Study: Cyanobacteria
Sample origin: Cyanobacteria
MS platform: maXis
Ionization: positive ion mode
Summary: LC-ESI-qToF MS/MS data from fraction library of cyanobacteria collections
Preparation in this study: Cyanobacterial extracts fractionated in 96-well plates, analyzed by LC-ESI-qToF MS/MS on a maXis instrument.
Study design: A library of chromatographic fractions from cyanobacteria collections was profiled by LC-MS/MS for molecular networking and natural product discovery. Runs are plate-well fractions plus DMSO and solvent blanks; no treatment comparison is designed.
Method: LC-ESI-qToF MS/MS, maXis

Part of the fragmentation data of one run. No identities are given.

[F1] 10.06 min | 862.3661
- DOMINANT: 133.083 / 149.129 / 215.175 / 217.159 / 226.946 / 255.210 / 273.220 / 284.092 / 287.236 / 315.225 / 490.251 / 491.263 / 508.257 / 517.276 / 546.322 / 548.298 / 560.340 / 588.331 / 589.337 / 793.484 / 794.484 / 795.485 / 820.521 / 820.553 / 858.536 / 859.535 / 860.544 / 860.665

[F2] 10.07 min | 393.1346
- DOMINANT: 121.024 / 149.023 / 150.028 / 158.963 / 165.074 / 167.041 / 235.102 / 237.099 / 249.871 / 324.213 / 335.210 / 353.056 / 368.845 / 378.329 / 390.265 / 391.149 / 391.312
- INTERMEDIATE: 391.281

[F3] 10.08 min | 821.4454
- DOMINANT: 119.006 / 136.109 / 146.990 / 158.960 / 175.076 / 193.114 / 200.956 / 226.958 / 257.151 / 285.237 / 309.144 / 339.135 / 359.256 / 362.936 / 437.136 / 463.267 / 472.309 / 474.296 / 499.331 / 507.246 / 646.421 / 716.255 / 779.498 / 789.591 / 817.538 / 818.501 / 818.548 / 819.535

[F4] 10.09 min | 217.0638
- DOMINANT: 215.089 / 215.132

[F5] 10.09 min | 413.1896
- DOMINANT: 71.931 / 105.070 / 170.999 / 175.076 / 176.105 / 223.206 / 236.986 / 301.129 / 331.817 / 387.213 / 394.368 / 410.392 / 410.468 / 411.355 / 411.471
- INTERMEDIATE: 186.217 / 191.089 / 251.184 / 353.284 / 355.228 / 371.157 / 399.247 / 407.797 / 410.179 / 411.260

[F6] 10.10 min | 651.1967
- DOMINANT: 473.229 / 559.267 / 560.268 / 561.281 / 587.259 / 633.306 / 634.309
- INTERMEDIATE: 158.972 / 407.221 / 422.245 / 459.216 / 474.234 / 503.237 / 504.249 / 514.229 / 515.251 / 549.287 / 550.279 / 551.289 / 562.274 / 579.293 / 588.268 / 605.269 / 606.259 / 635.312 / 639.383 / 649.391 / 649.445

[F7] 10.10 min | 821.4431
- DOMINANT: 129.058 / 133.083 / 149.057 / 161.092 / 162.112 / 197.099 / 209.070 / 317.216 / 351.245 / 362.920 / 400.265 / 463.254 / 477.264 / 530.015 / 537.282 / 539.318 / 547.360 / 549.303 / 635.374 / 673.362 / 791.074 / 793.347 / 817.471 / 817.548 / 817.641 / 818.645 / 819.517 / 819.636

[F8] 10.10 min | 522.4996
- DOMINANT: 133.085 / 139.151 / 238.080 / 267.229 / 271.307 / 273.215 / 281.052 / 282.316 / 289.121 / 299.051 / 327.219 / 362.889 / 388.828 / 404.416 / 426.272 / 450.229 / 458.155 / 463.284 / 470.740 / 495.727 / 505.298 / 506.574 / 507.546 / 512.259 / 518.805 / 519.327 / 520.327 / 520.574

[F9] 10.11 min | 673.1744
- DOMINANT: 139.076 / 175.079 / 285.200 / 359.241 / 375.093 / 388.255 / 401.285 / 443.181 / 463.297 / 516.791 / 534.955 / 541.215 / 555.227 / 559.258 / 559.295 / 599.257 / 600.268 / 600.804 / 601.270 / 609.248 / 627.250 / 628.254 / 630.338 / 655.289 / 669.430 / 670.432 / 671.409 / 671.511

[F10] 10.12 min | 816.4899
- DOMINANT: 161.130 / 173.134 / 226.949 / 235.173 / 271.222 / 276.199 / 309.155 / 311.229 / 335.258 / 341.208 / 364.905 / 381.191 / 446.328 / 460.266 / 474.300 / 497.298 / 515.245 / 540.300 / 544.403 / 786.028 / 797.482 / 812.563 / 813.493 / 813.525 / 813.568 / 813.628 / 814.526 / 814.578

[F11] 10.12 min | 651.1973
- DOMINANT: 559.106 / 560.110 / 587.090 / 633.122 / 634.126
- INTERMEDIATE: 447.786 / 459.082 / 461.096 / 473.093 / 476.073 / 477.090 / 485.087 / 488.118 / 499.071 / 500.058 / 503.086 / 505.111 / 513.077 / 531.079 / 534.108 / 549.125 / 550.130 / 561.120 / 580.116 / 588.095 / 605.083 / 635.123 / 648.283

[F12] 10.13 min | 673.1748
- DOMINANT: 120.994 / 129.949 / 133.070 / 136.077 / 181.001 / 247.136 / 262.841 / 356.093 / 468.513 / 501.117 / 510.087 / 538.074 / 555.066 / 583.109 / 584.092 / 599.087 / 600.094 / 601.096 / 601.629 / 614.137 / 614.507 / 627.064 / 629.107 / 629.436 / 655.092 / 665.353 / 671.443 / 673.177

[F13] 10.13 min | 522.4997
- DOMINANT: 124.041 / 133.044 / 137.016 / 153.078 / 169.001 / 185.076 / 197.039 / 208.964 / 221.024 / 221.077 / 222.995 / 223.991 / 224.977 / 224.998 / 225.979 / 270.232 / 273.152 / 281.972 / 298.972 / 321.774 / 362.095 / 411.077 / 428.233 / 464.378 / 475.906 / 491.120 / 504.293 / 520.710

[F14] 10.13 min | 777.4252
- DOMINANT: 179.081 / 189.026 / 199.083 / 200.895 / 226.877 / 239.133 / 255.001 / 268.998 / 269.870 / 273.142 / 313.179 / 314.183 / 317.116 / 360.163 / 385.140 / 389.150 / 413.151 / 450.141 / 500.147 / 523.173 / 547.213 / 591.053 / 613.309 / 743.303 / 773.297 / 774.255 / 775.247 / 775.294

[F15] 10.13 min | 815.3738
- DOMINANT: 134.963 / 149.019 / 153.009 / 175.953 / 177.045 / 223.084 / 240.998 / 245.123 / 289.031 / 293.070 / 296.030 / 301.111 / 311.174 / 313.998 / 315.071 / 339.198 / 369.090 / 387.155 / 388.146 / 451.117 / 483.741 / 497.161 / 540.747 / 559.118 / 658.255 / 727.281 / 751.271 / 813.285

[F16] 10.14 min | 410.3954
- DOMINANT: 107.049 / 145.055 / 161.008 / 170.954 / 172.069 / 178.042 / 185.986 / 188.969 / 189.037 / 205.056 / 219.106 / 257.143 / 267.067 / 285.305 / 301.054 / 305.692 / 331.137 / 339.663 / 349.114 / 350.990 / 352.188 / 353.174 / 353.204 / 363.952
- INTERMEDIATE: 302.057 / 333.066 / 355.114

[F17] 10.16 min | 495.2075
- DOMINANT: 108.050 / 158.922 / 204.873 / 217.034 / 226.884 / 249.000 / 263.076 / 283.718 / 362.820 / 378.099 / 413.153 / 414.142 / 418.112 / 425.007 / 429.085 / 437.097 / 455.186 / 476.201 / 477.273 / 480.281 / 493.174
- INTERMEDIATE: 242.219 / 244.883 / 307.053 / 460.201 / 492.156 / 493.129

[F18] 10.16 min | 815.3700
- DOMINANT: 429.114
- INTERMEDIATE: 219.058 / 230.998 / 245.036 / 258.165 / 273.112 / 287.005 / 339.190 / 341.094 / 383.036 / 389.156 / 400.133 / 404.791 / 413.143 / 421.213 / 422.059 / 427.146 / 428.121 / 429.204 / 430.117 / 431.118 / 443.086 / 497.197 / 523.168 / 559.132 / 799.399 / 812.423 / 813.286

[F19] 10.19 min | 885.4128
- DOMINANT: 413.264 / 494.567 / 495.299 / 496.300
- INTERMEDIATE: 226.948 / 389.265 / 414.268 / 495.565 / 497.304 / 882.584 / 883.557
- MINOR: 175.071 / 185.129 / 191.029 / 301.143 / 362.929 / 393.298 / 460.285 / 492.401 / 494.333 / 496.566 / 497.355 / 497.594 / 498.236 / 500.514 / 503.979 / 871.000 / 881.587

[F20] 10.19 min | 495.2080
- DOMINANT: 108.081 / 149.026 / 158.965 / 177.110 / 196.175 / 226.949 / 241.961 / 266.962 / 275.112 / 294.932 / 356.925 / 362.925 / 413.255 / 413.312 / 414.276 / 430.258 / 430.931 / 431.670 / 456.193 / 456.278 / 465.772 / 475.358 / 476.335 / 489.835 / 492.269 / 492.509 / 493.320 / 493.362

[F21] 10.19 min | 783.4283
- DOMINANT: 149.022 / 389.267 / 390.272 / 393.295 / 413.264
- INTERMEDIATE: 150.025 / 289.118 / 317.094 / 391.277 / 394.299 / 395.310 / 779.570 / 780.523 / 780.582
- MINOR: 90.977 / 189.015 / 214.094 / 276.166 / 279.159 / 292.780 / 301.167 / 388.863 / 395.191 / 448.255 / 569.347 / 717.373 / 720.980 / 747.490

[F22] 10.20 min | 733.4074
- DOMINANT: 175.077 / 181.083 / 184.989 / 190.095 / 219.105 / 243.210 / 339.190 / 341.172 / 342.146 / 345.231 / 346.247 / 375.278 / 379.922 / 413.262 / 425.939 / 430.926 / 433.235 / 449.284 / 499.314 / 570.513 / 575.355 / 600.853 / 628.826 / 689.479 / 729.510 / 729.603 / 730.511 / 730.635

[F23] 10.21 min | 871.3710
- DOMINANT: 301.140 / 413.266 / 414.269
- INTERMEDIATE: 169.125 / 217.109 / 245.194 / 291.135 / 302.154 / 362.927 / 389.267 / 426.302 / 449.276 / 479.335 / 481.252 / 482.526 / 483.527 / 600.316 / 612.404 / 672.871 / 733.542 / 803.554 / 811.514 / 826.501 / 831.540 / 849.572 / 868.564 / 869.497 / 869.549

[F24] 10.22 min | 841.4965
- DOMINANT: 413.143 / 414.145 / 451.243 / 452.245
- INTERMEDIATE: 226.883 / 301.052 / 415.142 / 839.274
- MINOR: 121.063 / 153.011 / 220.876 / 257.152 / 260.154 / 288.834 / 311.166 / 325.157 / 367.108 / 401.012 / 433.099 / 449.148 / 452.337 / 453.254 / 455.141 / 501.080 / 523.165 / 566.705 / 702.644 / 810.409

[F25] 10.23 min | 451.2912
- DOMINANT: 413.144
- INTERMEDIATE: 148.975 / 194.064 / 200.007 / 203.001 / 206.965 / 214.049 / 253.126 / 256.990 / 301.052 / 359.143 / 365.011 / 365.045 / 384.087 / 385.121 / 408.219 / 411.125 / 413.216 / 414.147 / 431.168 / 449.066

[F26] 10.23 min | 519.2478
- DOMINANT: 129.004 / 130.114 / 135.089 / 147.075 / 149.091 / 207.066 / 226.881 / 274.161 / 292.677 / 313.011 / 313.099 / 332.310 / 377.032 / 381.172 / 411.155 / 414.144 / 431.139 / 451.240 / 459.205 / 461.104 / 474.963 / 475.106 / 481.092 / 485.080 / 487.181 / 516.761 / 516.924 / 517.206

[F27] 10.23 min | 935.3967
- DOMINANT: 148.000 / 214.923 / 265.903 / 269.912 / 273.134 / 336.158 / 363.139 / 413.158 / 430.817 / 447.138 / 449.140 / 457.172 / 479.155 / 506.103 / 519.176 / 544.165 / 545.168 / 547.185 / 639.160 / 657.140 / 681.148 / 682.156 / 732.158 / 773.267 / 894.252 / 931.219 / 932.271 / 933.289

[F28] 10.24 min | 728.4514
- DOMINANT: 161.080 / 169.019 / 177.052 / 193.104 / 205.061 / 217.128 / 226.879 / 238.837 / 243.158 / 252.810 / 266.878 / 311.208 / 336.998 / 337.064 / 351.090 / 390.163 / 413.142 / 414.152 / 415.150 / 451.238 / 524.729 / 539.349 / 581.230 / 612.037 / 657.181 / 661.216 / 685.292 / 725.275

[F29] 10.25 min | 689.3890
- DOMINANT: 150.050 / 158.865 / 163.161 / 181.965 / 190.027 / 245.007 / 256.074 / 264.951 / 297.021 / 305.104 / 324.016 / 357.957 / 413.025 / 423.083 / 429.037 / 472.957 / 493.570 / 510.515 / 521.886 / 650.291 / 656.069 / 672.838 / 675.084 / 686.125 / 686.177 / 686.971 / 687.008 / 687.063

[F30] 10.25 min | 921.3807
- DOMINANT: 122.028 / 160.928 / 203.066 / 226.818 / 720.437 / 845.035 / 846.033 / 847.037 / 859.016 / 889.989 / 899.993 / 918.992
- INTERMEDIATE: 123.041 / 158.876 / 246.982 / 306.768 / 308.966 / 329.055 / 375.035 / 427.999 / 445.806 / 476.941 / 519.052 / 522.891 / 566.626 / 627.017 / 646.446 / 895.624

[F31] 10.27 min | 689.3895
- DOMINANT: 129.910 / 151.063 / 212.029 / 216.800 / 285.060 / 297.001 / 308.984 / 311.026 / 334.931 / 358.815 / 380.921 / 390.111 / 391.086 / 432.819 / 433.076 / 486.007 / 494.008 / 507.056 / 517.940 / 553.815 / 556.529 / 652.743 / 671.110 / 673.008 / 685.040 / 685.156 / 686.027 / 686.979

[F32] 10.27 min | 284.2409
- DOMINANT: 133.009 / 138.149 / 159.043 / 168.076 / 178.869 / 208.984 / 217.982 / 252.227 / 265.022

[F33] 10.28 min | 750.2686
- DOMINANT: 708.962 / 709.966 / 710.957
- INTERMEDIATE: 228.978 / 413.009 / 447.987 / 652.924 / 693.936 / 711.964 / 712.967
- MINOR: 133.007 / 173.973 / 197.014 / 202.947 / 270.958 / 274.938 / 301.978 / 405.024 / 426.055 / 470.858 / 522.704 / 586.112 / 593.099 / 684.976 / 717.065 / 720.056 / 746.046 / 748.108

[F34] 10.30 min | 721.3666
- DOMINANT: 263.007 / 264.006 / 331.024 / 493.032 / 656.973 / 703.067 / 704.073 / 719.061
- INTERMEDIATE: 95.027 / 181.016 / 211.014 / 226.820 / 229.005 / 258.081 / 263.047 / 291.001 / 377.025 / 392.969 / 450.014 / 489.143 / 633.113 / 661.023 / 685.060 / 705.095 / 717.034 / 718.049 / 718.088 / 719.412

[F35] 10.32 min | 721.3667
- DOMINANT: 230.051 / 260.099 / 263.083 / 264.089 / 300.116 / 319.215 / 321.066 / 519.181 / 606.241 / 633.753 / 686.229 / 687.259 / 717.247 / 718.259 / 719.273
- INTERMEDIATE: 129.952 / 154.083 / 217.068 / 243.095 / 247.144 / 261.100 / 393.126 / 443.142 / 493.187 / 517.873 / 521.238 / 658.348 / 676.242

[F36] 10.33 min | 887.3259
- DOMINANT: 819.258 / 820.258 / 821.267 / 884.349
- INTERMEDIATE: 158.917 / 175.096 / 199.093 / 257.139 / 267.010 / 291.147 / 418.122 / 465.126 / 494.425 / 505.149 / 517.118 / 517.267 / 543.136 / 595.158 / 633.062 / 807.210 / 816.279 / 817.289 / 822.258 / 841.225 / 866.249 / 868.255 / 884.292 / 885.306

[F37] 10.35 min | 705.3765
- DOMINANT: 158.963 / 159.970 / 161.095 / 188.108 / 206.165 / 317.204 / 334.264 / 362.923 / 393.301 / 428.204 / 430.447 / 430.911 / 435.278 / 449.233 / 495.276 / 498.903 / 519.352 / 537.313 / 568.883 / 569.196 / 576.368 / 579.291 / 598.265 / 604.422 / 664.422 / 702.466 / 703.308 / 703.476

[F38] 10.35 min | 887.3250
- DOMINANT: 517.273 / 819.497 / 820.499
- INTERMEDIATE: 107.088 / 217.144 / 220.062 / 226.947 / 243.174 / 299.081 / 443.289 / 461.226 / 480.364 / 613.329 / 737.902 / 754.491 / 815.512 / 817.539 / 818.545 / 821.496 / 834.649 / 841.468 / 842.513 / 845.509 / 860.496 / 883.525 / 884.536 / 885.461 / 885.550

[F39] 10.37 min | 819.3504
- DOMINANT: 324.844 / 517.275 / 543.307 / 815.511 / 816.523 / 817.540
- INTERMEDIATE: 183.099 / 226.967 / 228.959 / 243.085 / 252.881 / 277.172 / 283.207 / 288.185 / 305.151 / 391.347 / 407.343 / 429.342 / 497.333 / 518.279 / 529.122 / 544.223 / 544.297 / 545.319 / 689.432 / 717.427 / 752.591 / 771.099

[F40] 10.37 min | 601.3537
- DOMINANT: 136.084 / 141.066 / 151.076 / 177.120 / 226.947 / 245.996 / 256.957 / 288.107 / 290.181 / 301.164 / 335.174 / 431.228 / 437.207 / 441.269 / 463.863 / 465.227 / 475.324 / 501.771 / 505.339 / 515.232 / 535.139 / 545.449 / 570.361 / 574.379 / 598.378 / 598.460 / 598.515 / 599.335

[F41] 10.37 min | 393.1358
- DOMINANT: 131.082 / 149.020 / 150.031 / 158.981 / 165.013 / 167.041 / 193.081 / 205.047 / 226.937 / 265.109 / 269.158 / 331.705 / 333.286 / 390.265 / 391.196 / 391.283

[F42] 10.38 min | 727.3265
- DOMINANT: 95.047 / 161.077 / 191.109 / 219.137 / 243.235 / 247.133 / 257.148 / 268.177 / 270.086 / 315.163 / 333.970 / 346.248 / 349.190 / 362.926 / 421.953 / 445.228 / 448.269 / 449.269 / 491.316 / 505.245 / 510.298 / 535.382 / 658.385 / 685.443 / 696.424 / 704.978 / 724.500 / 725.505

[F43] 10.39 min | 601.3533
- DOMINANT: 123.139 / 158.965 / 203.179 / 226.946 / 295.945 / 299.254 / 363.200 / 393.203 / 394.906 / 399.072 / 405.169 / 413.292 / 421.904 / 430.907 / 438.190 / 447.906 / 475.142 / 553.565 / 557.222 / 562.259 / 571.369 / 587.327 / 598.403 / 599.331 / 599.412 / 599.466 / 599.512 / 599.549

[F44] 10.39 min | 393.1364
- DOMINANT: 128.956 / 149.023 / 186.904 / 390.272 / 391.277
- INTERMEDIATE: 150.021 / 167.032 / 168.043 / 169.042 / 249.108 / 257.069 / 266.121 / 322.968 / 333.352 / 390.244 / 391.240

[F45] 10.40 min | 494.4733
- DOMINANT: 141.120 / 148.044 / 149.023 / 158.016 / 158.964 / 205.075 / 226.947 / 227.957 / 229.165 / 241.148 / 254.872 / 288.922 / 301.806 / 356.106 / 377.142 / 453.321 / 455.323 / 462.407 / 491.308 / 491.541 / 492.303 / 492.393

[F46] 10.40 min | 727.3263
- DOMINANT: 109.031 / 131.080 / 158.964 / 161.125 / 191.073 / 232.083 / 241.120 / 252.881 / 265.962 / 273.228 / 280.205 / 305.127 / 348.874 / 364.187 / 386.783 / 395.285 / 430.914 / 437.187 / 459.238 / 517.357 / 658.375 / 683.385 / 685.423 / 686.431 / 708.463 / 723.529 / 725.476 / 725.511

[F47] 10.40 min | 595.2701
- DOMINANT: 159.968 / 173.075 / 178.112 / 197.122 / 295.182 / 303.173 / 354.209 / 368.307 / 373.150 / 385.375 / 401.357 / 415.256 / 445.253 / 459.289 / 482.776 / 493.882 / 509.251 / 509.287 / 525.287 / 534.362 / 579.480 / 587.423 / 592.309 / 592.402 / 592.496 / 592.876 / 593.371 / 593.445

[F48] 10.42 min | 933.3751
- DOMINANT: 158.963 / 273.220 / 419.230 / 430.915 / 473.097 / 511.371 / 515.385 / 519.323 / 525.390 / 529.173 / 535.283 / 548.362 / 637.287 / 660.350 / 660.806 / 793.576 / 865.584 / 875.488 / 889.517 / 889.571 / 894.442 / 917.511 / 929.462 / 929.526 / 929.561 / 930.476 / 930.675 / 931.555

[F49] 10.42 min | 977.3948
- DOMINANT: 158.969 / 226.953 / 273.222 / 362.923 / 363.933 / 401.940 / 430.912 / 439.174 / 488.863 / 502.266 / 525.184 / 529.406 / 535.270 / 563.303 / 634.883 / 655.264 / 702.860 / 838.841 / 906.808 / 914.999 / 926.053 / 929.532 / 931.515 / 932.524 / 934.367 / 934.477 / 972.507 / 975.617

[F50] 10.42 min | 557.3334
- DOMINANT: 129.986 / 176.097 / 223.081 / 271.901 / 275.231 / 286.226 / 290.087 / 295.179 / 302.997 / 314.245 / 347.170 / 352.900 / 371.104 / 374.446 / 399.216 / 469.210 / 469.706 / 486.350 / 489.910 / 529.360 / 552.157 / 553.387 / 554.377 / 555.311 / 555.361 / 555.398 / 555.608 / 557.326

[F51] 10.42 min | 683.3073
- DOMINANT: 116.051 / 145.102 / 158.963 / 226.949 / 265.966 / 299.901 / 303.232 / 349.179 / 352.152 / 430.035 / 431.249 / 443.299 / 465.221 / 556.866 / 566.277 / 576.284 / 579.297 / 595.393 / 609.385 / 650.881 / 673.899 / 679.477 / 679.536 / 680.912 / 681.321 / 681.407 / 681.451 / 681.490
